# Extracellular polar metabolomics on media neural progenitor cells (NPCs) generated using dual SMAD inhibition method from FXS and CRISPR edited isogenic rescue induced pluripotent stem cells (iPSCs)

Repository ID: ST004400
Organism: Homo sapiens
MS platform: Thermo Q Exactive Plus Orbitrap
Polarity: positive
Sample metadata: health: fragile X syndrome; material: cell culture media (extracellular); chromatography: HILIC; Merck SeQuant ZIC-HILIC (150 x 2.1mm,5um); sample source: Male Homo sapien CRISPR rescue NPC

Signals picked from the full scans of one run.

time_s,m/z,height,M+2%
255,372.243,8.1e4,-
255,326.210,6.9e4,-
255,225.123,5.6e4,-
256,244.097,2.6e5,-
256,128.071,2.6e5,-
256,153.102,2.2e5,-
256,185.092,1.8e5,-
256,124.039,1.3e5,-
256,140.070,1.2e5,-
256,182.092,1.0e5,-
256,97.040,9.1e4,-
256,208.108,8.1e4,-
256,343.189,7.9e4,-
256,175.108,7.7e4,-
256,89.071,7.6e4,-
256,203.121,7.5e4,-
256,156.102,7.4e4,-
256,103.087,7.4e4,-
256,207.124,7.0e4,-
256,111.044,5.1e4,-
256,230.102,4.9e4,-
257,112.051,3.4e5,-
257,88.022,2.0e5,-
257,118.090,1.1e5,-
257,168.076,7.4e4,-
257,451.193,7.1e4,-
257,117.066,6.6e4,-
257,454.212,6.3e4,-
257,122.086,5.9e4,-
257,176.107,5.8e4,-
257,235.080,5.4e4,-
259,134.027,2.4e5,-
259,181.108,5.7e4,-
260,154.097,1.5e5,-
260,162.076,8.4e4,-
260,258.108,8.4e4,-
260,196.133,6.2e4,-
262,157.097,3.3e5,-
262,131.085,2.3e5,-
262,136.087,2.1e5,-
